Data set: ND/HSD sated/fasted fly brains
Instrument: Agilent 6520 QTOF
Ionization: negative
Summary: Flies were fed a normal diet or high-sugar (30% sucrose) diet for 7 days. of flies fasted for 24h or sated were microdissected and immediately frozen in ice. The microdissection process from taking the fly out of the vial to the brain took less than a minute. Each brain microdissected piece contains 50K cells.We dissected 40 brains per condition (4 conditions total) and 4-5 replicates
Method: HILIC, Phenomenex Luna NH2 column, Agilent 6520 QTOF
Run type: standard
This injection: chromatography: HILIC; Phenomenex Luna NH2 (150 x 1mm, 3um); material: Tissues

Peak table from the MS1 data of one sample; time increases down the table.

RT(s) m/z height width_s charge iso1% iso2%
1998 195.032 5.6e2 5 - - -
1999 371.867 6.3e2 48 - - -
2000 335.904 7.6e2 11 - - -
2001 205.054 5.8e2 8 - - -
2001 365.888 5.5e2 11 - - -
2002 366.886 1.0e3 159 - - -
2002 199.171 6.2e2 21 - - -
2004 414.871 6.2e2 37 - - -
2004 165.020 5.5e2 20 - - -
2004 473.841 5.1e2 5 - - -
2005 372.866 5.5e2 49 - - -
2007 398.866 5.2e2 13 - - -
2008 171.139 1.0e3 26 - - -
2008 807.988 7.8e2 46 - - -
2008 727.991 7.5e2 48 - - -
2008 141.016 6.0e2 48 - - -
2008 706.994 5.9e2 46 - - -
2008 881.024 5.9e2 67 - - -
2008 1010.014 5.7e2 7 - - -
2008 291.104 5.1e2 4 - - -
2010 417.074 5.8e2 11 - - -
2011 435.087 9.6e2 7 - - -
2011 112.987 5.3e2 15 - - -
2012 330.990 6.2e2 10 - - -
2012 174.058 6.2e2 18 - - -
2013 261.058 7.2e2 10 - - -
2013 199.171 6.2e2 13 - - -
2014 337.899 6.9e2 27 - - -
2014 281.249 5.5e2 35 - - -
2015 605.998 5.3e2 7 - - -
2015 271.084 5.0e2 19 - - -
2016 253.021 9.3e2 29 - - -
2017 476.841 5.8e2 27 - - -
2017 397.862 5.7e2 6 - - -
2018 311.902 7.2e2 77 - - -
2018 272.881 6.6e2 22 - - -
2019 186.975 9.7e2 9 - - -
2019 395.865 5.6e2 16 - - -
2019 275.107 5.6e2 20 - - -
2021 258.921 1.2e3 51 - - -
2021 412.823 9.9e2 29 - - -
2021 205.159 7.2e2 42 - - -
2021 253.023 6.9e2 10 - - -
2021 263.041 5.6e2 21 - - -
2022 249.022 1.3e3 12 - - -
2022 274.880 1.1e3 84 - - -
2022 294.891 9.2e2 32 - - -
2022 112.984 6.9e2 28 - - -
2023 194.906 1.0e3 19 - - -
2023 110.974 5.2e2 8 - - -
2024 120.038 1.2e3 44 - - -
2024 143.108 1.2e3 114 - - -
2024 235.180 9.1e2 60 - - -
2024 490.799 7.7e2 11 - - -
2025 196.902 8.6e2 8 - - -
2025 263.045 6.0e2 15 - - -
2025 195.035 5.9e2 12 - - -
2026 312.899 1.1e3 8 - - -
2026 435.083 8.8e2 15 - - -
2027 354.854 7.4e2 13 - - -
2027 807.992 6.5e2 38 - - -
2027 794.009 6.4e2 66 - - -
2027 199.169 6.0e2 26 - - -
2027 312.985 5.9e2 6 - - -
2030 214.912 8.5e2 22 - - -
2031 371.867 6.3e2 23 - - -
2031 212.075 5.5e2 33 - - -
2032 706.995 6.7e2 52 - - -
2034 312.903 8.2e2 47 - - -
2034 256.236 6.1e2 37 - - -
2034 129.092 5.5e2 10 - - -
2035 186.974 8.6e2 56 - - -
2035 605.995 5.5e2 20 - - -
2036 114.927 7.7e2 29 - - -
2036 150.936 5.5e2 11 - - -
2036 339.037 5.2e2 20 - - -
2037 193.055 1.3e3 34 - - -
2037 249.026 1.1e3 10 - - -
2037 335.902 8.1e2 81 - - -
2037 490.805 5.5e2 13 - - -
2038 171.139 1.2e3 75 - - -
2038 115.077 7.7e2 20 - - -
2038 137.935 5.2e2 10 - - -
2039 253.020 1.0e3 57 - - -
2039 271.086 6.0e2 37 - - -
2039 241.215 5.2e2 16 - - -
2040 227.200 9.1e2 85 - - -
2041 227.203 6.2e2 9 - - -
2043 177.038 1.0e3 12 - - -
2044 59.014 1.1e3 5 - - -
2044 275.107 5.9e2 6 - - -
2046 294.888 8.6e2 9 - - -
2046 212.911 5.5e2 9 - - -
2046 338.894 5.3e2 9 - - -
2047 430.832 6.6e2 35 - - -
2047 386.817 5.4e2 30 - - -
2048 354.855 5.4e2 20 - - -
2049 338.898 5.3e2 31 - - -
2052 274.881 8.4e2 26 - - -
2053 337.898 7.5e2 34 - - -
2053 325.018 7.3e2 36 - - -
2054 174.954 1.3e3 6 - - -
2054 199.171 7.2e2 18 - - -
2055 807.997 5.1e2 11 - - -
2056 233.046 6.2e2 19 - - -
2056 354.857 6.0e2 13 - - -
2057 150.938 6.7e2 24 - - -
2057 209.935 6.1e2 23 - - -
2058 285.049 1.0e3 17 - - -
2058 194.907 7.9e2 18 - - -
2058 261.060 7.4e2 13 - - -
2058 139.007 5.2e2 40 - - -
2058 168.965 5.1e2 21 - - -
2059 395.868 5.4e2 38 - - -
2060 121.029 7.1e2 18 - - -
2060 430.837 5.6e2 8 - - -
2061 435.081 8.3e2 11 - - -
2061 1031.990 5.8e2 11 - - -
2061 727.994 5.5e2 32 - - -
2065 968.994 5.5e2 39 - - -
2065 141.017 5.1e2 9 - - -
2067 177.042 9.7e2 25 - - -
2067 325.015 6.0e2 15 - - -
2067 312.988 5.9e2 27 - - -
2068 247.045 1.3e3 9 - - -
2068 691.981 9.2e2 7 - - -
2070 115.077 7.5e2 12 - - -
2071 285.046 9.9e2 20 - - -
2073 435.085 7.9e2 23 - - -
2075 311.904 6.1e2 38 - - -
2076 214.912 9.0e2 40 - - -
2076 534.810 5.6e2 19 - - -
2077 214.915 6.8e2 12 - - -
2077 121.029 5.8e2 13 - - -
2077 209.936 5.4e2 15 - - -
2079 174.954 1.2e3 7 - - -
2082 249.030 1.2e3 11 - - -
2082 209.069 7.7e2 26 - - -
2082 274.880 7.5e2 16 - - -
2082 156.948 6.3e2 9 - - -
2082 256.236 5.8e2 17 - - -
2083 287.911 1.1e3 60 - - -
2084 258.922 9.8e2 48 - - -
2085 261.057 6.6e2 39 - - -
2086 727.995 6.6e2 29 - - -
2086 338.896 5.6e2 13 - - -
2087 193.055 1.1e3 35 - - -
2087 412.825 7.2e2 16 - - -
2087 275.106 5.1e2 20 - - -
2088 435.089 6.4e2 15 - - -
2089 212.075 5.2e2 8 - - -
2090 285.049 9.6e2 27 - - -
2090 116.964 5.3e2 9 - - -
2091 412.819 6.4e2 7 - - -
2091 186.974 5.1e2 11 - - -
2092 249.025 1.2e3 16 - - -
2092 258.921 8.9e2 25 - - -
2093 325.020 6.5e2 31 - - -
2093 354.855 6.0e2 14 - - -
2095 435.083 6.9e2 13 - - -
2096 417.071 6.4e2 34 - - -
2096 312.899 5.5e2 9 - - -
2096 412.827 5.3e2 15 - - -
2098 366.888 9.8e2 43 - - -
2098 274.883 6.0e2 6 - - -
2098 139.008 5.5e2 54 - - -
2098 430.834 5.1e2 6 - - -
2100 1031.979 6.9e2 46 - - -
2102 177.043 1.4e3 26 - - -
2102 289.911 5.5e2 9 - - -
2103 337.898 5.5e2 10 - - -
2103 430.832 5.3e2 5 - - -
2104 156.948 1.1e3 8 - - -
2104 312.983 5.8e2 11 - - -
2105 249.022 1.2e3 8 - - -
2106 186.977 7.1e2 14 - - -
2106 311.900 7.0e2 31 - - -
2106 969.001 6.0e2 52 - - -
2107 794.009 5.3e2 22 - - -
2108 287.915 9.0e2 13 - - -
2108 263.042 6.9e2 29 - - -
2108 214.914 6.8e2 28 - - -
2109 354.853 5.8e2 17 - - -
2110 235.182 8.3e2 63 - - -
2110 256.238 7.3e2 30 - - -
2110 196.904 7.1e2 96 - - -
2110 335.903 6.7e2 16 - - -
2110 271.084 6.1e2 9 - - -
2111 186.972 9.2e2 20 - - -
2112 114.926 5.8e2 20 - - -
2112 339.035 5.3e2 16 - - -
2113 370.869 1.2e3 32 - - -
2113 265.148 5.3e2 5 - - -
2113 209.937 5.3e2 9 - - -
2114 435.082 6.3e2 18 - - -
2114 330.990 6.3e2 10 - - -
2114 275.105 5.6e2 22 - - -
2115 261.059 8.6e2 6 - - -
2115 1031.986 5.6e2 27 - - -
2116 249.027 1.2e3 10 - - -
2116 209.066 5.9e2 6 - - -
2117 337.897 5.2e2 8 - - -
2118 177.040 9.5e2 8 - - -
2119 534.807 5.5e2 51 - - -
2122 312.902 8.5e2 21 - - -
2123 141.017 5.3e2 26 - - -
2125 214.914 8.0e2 21 - - -
2126 807.989 6.9e2 79 - - -
2126 706.991 5.2e2 37 - - -
2127 194.905 8.7e2 25 - - -
2127 174.058 6.0e2 24 - - -
2127 212.076 5.4e2 22 - - -
2128 365.887 5.1e2 29 - - -
2129 968.994 6.6e2 13 - - -
2129 281.248 6.6e2 58 - - -
2130 212.914 7.2e2 44 - - -
2130 969.007 6.6e2 10 - - -
2130 209.933 6.2e2 46 - - -
2130 311.901 6.0e2 13 - - -
2130 430.832 5.5e2 40 - - -
2131 193.054 1.3e3 35 - - -
2131 171.139 1.3e3 11 - - -
2131 115.076 8.1e2 35 - - -
2131 330.991 5.3e2 12 - - -
2132 270.882 1.3e3 49 - - -
2132 258.922 1.2e3 46 - - -
2132 177.042 9.6e2 62 - - -
2132 1031.977 8.4e2 38 - - -
2132 294.889 8.3e2 87 - - -
2132 205.160 8.0e2 11 - - -
2132 121.030 7.6e2 27 - - -
2132 137.938 7.2e2 7 - - -
2132 196.904 7.1e2 44 - - -
2132 150.937 6.8e2 47 - - -
2132 312.899 6.0e2 13 - - -
2132 286.100 5.9e2 10 - - -
2132 605.998 5.6e2 57 - - -
2133 370.868 1.4e3 72 1 24 -
2133 412.822 7.0e2 31 - - -
2133 312.985 6.9e2 11 - - -
2134 325.015 7.4e2 26 - - -
2135 335.904 7.0e2 36 - - -
2136 285.047 1.1e3 93 - - -
2136 958.972 8.7e2 80 - - -
2136 727.994 5.8e2 25 - - -
2139 261.062 5.9e2 7 - - -
2139 908.052 5.4e2 74 - - -
2140 1016.986 5.7e2 73 - - -
2140 194.938 5.3e2 9 - - -
2141 794.008 5.6e2 38 - - -
2142 1042.043 8.6e2 112 - - -
2144 605.998 6.9e2 45 - - -
2144 354.855 6.1e2 59 - - -
2145 706.993 7.1e2 54 - - -
2145 209.935 5.8e2 29 - - -
2145 312.987 5.7e2 10 - - -
2146 983.997 1.4e3 156 - - -
2146 287.909 9.1e2 30 - - -
2146 114.926 6.9e2 58 - - -
2146 337.899 6.6e2 15 - - -
2146 233.045 5.6e2 11 - - -
2147 807.990 6.0e2 26 - - -
2147 110.976 5.2e2 30 - - -
2148 293.177 5.3e2 21 - - -
2149 274.880 9.2e2 53 - - -
2150 253.019 7.9e2 7 - - -
2150 261.057 7.7e2 55 - - -
2150 794.000 5.0e2 13 - - -
2151 272.880 6.3e2 28 - - -
2151 281.250 5.4e2 10 - - -
2151 205.159 5.2e2 21 - - -
2152 311.902 7.2e2 18 - - -
2153 335.899 5.3e2 19 - - -
2154 293.892 9.2e2 35 - - -
2155 214.913 7.2e2 18 - - -
2155 289.909 5.6e2 47 - - -
2156 727.993 6.5e2 19 - - -
2156 141.016 6.0e2 25 - - -
2157 270.884 1.3e3 7 - - -
2157 417.075 6.3e2 8 - - -
2158 227.201 5.9e2 82 - - -
2159 115.078 6.8e2 31 - - -
2160 258.919 7.7e2 8 - - -
2160 212.075 6.9e2 35 - - -
2161 274.881 7.9e2 27 - - -
2161 139.007 6.0e2 18 - - -
2162 968.999 7.5e2 53 - - -
2162 312.902 5.7e2 17 - - -
2163 263.043 5.6e2 39 - - -
2164 325.018 8.0e2 63 - - -
2165 312.982 5.5e2 7 - - -
2166 156.945 9.6e2 39 - - -
2167 1062.021 5.8e2 49 - - -
2168 253.020 7.6e2 47 - - -
2168 212.916 6.3e2 9 - - -
2169 249.028 1.0e3 7 - - -
2169 293.889 8.5e2 8 - - -
2169 235.180 5.8e2 10 - - -
2173 270.884 1.2e3 13 - - -
2173 227.205 5.4e2 5 - - -
2175 352.859 7.3e2 17 - - -
2175 275.107 5.6e2 21 - - -
2177 270.881 1.1e3 12 - - -
2177 156.949 5.5e2 10 - - -
2179 312.899 5.2e2 12 - - -
2180 199.172 5.1e2 11 - - -
2180 256.236 5.1e2 13 - - -
2180 129.091 5.1e2 23 - - -
2183 274.884 7.6e2 19 - - -
2183 354.855 5.9e2 10 - - -
2183 121.031 5.6e2 18 - - -
2184 249.024 1.1e3 15 - - -
2188 366.886 9.5e2 98 - - -
2189 199.169 6.7e2 14 - - -
2189 354.850 5.1e2 7 - - -
2190 209.069 8.2e2 18 - - -
2190 1034.997 6.7e2 11 - - -
2191 247.040 1.3e3 11 - - -
2191 605.992 6.0e2 6 - - -
2191 807.991 5.9e2 24 - - -
2191 261.056 5.4e2 13 - - -
2192 196.901 5.2e2 6 - - -
2195 984.002 1.0e3 14 - - -
2196 337.901 7.4e2 8 - - -
2197 285.048 1.0e3 21 - - -
2197 1031.972 7.2e2 13 - - -
2201 261.060 7.1e2 13 - - -
2201 706.991 5.2e2 12 - - -
2203 311.902 5.5e2 17 - - -
2204 270.885 1.2e3 11 - - -
2205 285.045 9.6e2 9 - - -
2206 209.067 6.8e2 9 - - -
2207 339.035 5.7e2 17 - - -
2207 227.201 5.4e2 41 - - -
2207 272.882 5.1e2 6 - - -
2208 156.948 7.8e2 14 - - -
2209 312.899 6.6e2 10 - - -
2209 150.943 5.0e2 8 - - -
2210 807.983 5.1e2 15 - - -
2212 120.040 8.4e2 7 - - -
2212 727.995 5.5e2 11 - - -
2213 214.917 6.6e2 6 - - -
2213 199.169 6.0e2 14 - - -
